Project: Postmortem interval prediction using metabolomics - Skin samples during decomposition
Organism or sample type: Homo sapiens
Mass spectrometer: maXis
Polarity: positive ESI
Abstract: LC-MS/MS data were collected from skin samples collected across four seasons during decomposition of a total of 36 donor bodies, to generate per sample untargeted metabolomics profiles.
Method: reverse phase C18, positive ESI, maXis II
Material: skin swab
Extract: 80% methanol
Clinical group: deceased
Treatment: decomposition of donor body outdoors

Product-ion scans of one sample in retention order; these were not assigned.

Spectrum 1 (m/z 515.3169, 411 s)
# >70%
515.316
# 10-30%
86.094, 111.115, 139.116, 177.104, 186.094, 201.016, 213.130, 227.190, 243.208, 247.123, 261.250, 268.184, 375.276, 453.333, 454.350, 495.345, 512.435, 513.280, 513.353
# <10%
95.085, 241.149, 311.232, 316.109, 339.276, 393.316, 455.263, 496.408

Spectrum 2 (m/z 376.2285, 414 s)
# >70%
227.193, 255.234, 374.301
# 30-70%
121.068, 167.139, 168.146, 181.125, 196.052, 204.166, 207.052, 212.076, 219.053, 219.097, 226.195, 230.207, 231.199, 233.069, 234.077, 245.157, 245.184, 255.288, 279.230, 321.122, 337.208, 355.209
# 10-30%
251.073, 256.239, 321.095

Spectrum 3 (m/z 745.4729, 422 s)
# >70%
745.472
# 10-30%
98.987, 199.133, 351.263, 395.365, 397.261, 591.337, 607.313
# <10%
171.067, 187.184, 211.101, 215.129, 227.193, 358.240, 373.192, 392.328, 393.222, 393.274, 395.204, 395.232, 395.314, 396.363, 398.350, 449.263, 491.212, 505.268, 743.427, 743.476

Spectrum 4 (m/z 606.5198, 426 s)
# >70%
98.986, 351.268
# 30-70%
277.214, 603.412
# 10-30%
98.954, 211.101, 215.130, 227.202, 239.132, 256.261, 281.251, 295.226, 352.268, 365.130, 507.361, 604.343, 604.410
# <10%
189.117, 241.191, 257.274, 261.107, 278.225, 291.175, 317.250, 351.192, 375.197, 386.291, 589.425

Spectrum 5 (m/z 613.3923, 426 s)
# >70%
613.392
# 10-30%
261.111
# <10%
171.086, 195.080, 214.136, 218.997, 227.195, 233.090, 243.155, 261.075, 262.108, 267.145, 283.161, 301.130, 307.111, 311.290, 347.205, 357.232, 359.165, 361.237, 401.212, 459.241, 580.438, 592.484, 593.414, 610.436, 610.467, 611.380

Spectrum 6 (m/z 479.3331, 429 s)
# >70%
235.132, 479.329
# 30-70%
123.077, 167.069, 221.114, 337.234
# 10-30%
168.073, 183.100, 197.076, 214.084, 236.132, 249.152, 251.168, 311.183, 312.189, 319.228, 320.220
# <10%
169.080, 191.138, 207.089, 215.075, 222.107, 277.187, 319.145, 335.216, 353.222, 477.249, 477.319

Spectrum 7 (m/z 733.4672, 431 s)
# >70%
733.469
# 10-30%
227.206, 255.231, 283.265, 303.231, 335.194, 417.300, 422.209, 442.361, 730.510, 730.547, 731.468, 731.516
# <10%
148.062, 177.121, 214.123, 216.080, 247.120, 264.178, 275.197, 351.264, 389.291, 501.293, 587.449, 618.343, 716.412, 729.474, 731.348

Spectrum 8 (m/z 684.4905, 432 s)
# >70%
171.138
# 30-70%
353.264, 684.488
# 10-30%
98.984, 239.139, 337.103, 351.265, 354.267
# <10%
116.993, 172.139, 173.143, 211.112, 227.201, 228.202, 255.188, 255.232, 269.209, 269.244, 270.252, 338.100, 352.251, 353.198, 367.145, 373.191, 375.170, 385.197, 401.297, 682.378

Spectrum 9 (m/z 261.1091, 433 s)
# >70%
261.108
# <10%
217.070, 223.228, 243.201, 245.220, 253.095

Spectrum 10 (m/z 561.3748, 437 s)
# >70%
559.372, 561.372
# 30-70%
249.145, 251.123, 267.156
# 10-30%
165.090, 207.096, 207.135, 247.132, 249.115, 298.142, 335.214, 558.376
# <10%
125.098, 221.113, 247.101, 265.144, 317.199, 321.241, 333.213, 337.227, 346.240, 415.258, 439.357, 501.351, 501.396, 502.354, 543.362

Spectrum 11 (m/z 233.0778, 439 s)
# >70%
107.079, 159.038, 231.119

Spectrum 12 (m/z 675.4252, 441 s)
# >70%
675.424
# 10-30%
337.107, 365.136
# <10%
95.085, 98.983, 171.130, 183.034, 184.127, 247.141, 257.228, 269.136, 277.157, 277.200, 279.134, 281.243, 295.174, 307.173, 309.270, 317.198, 319.170, 323.249, 336.261, 356.308, 365.080, 397.220, 461.261, 657.438, 673.448
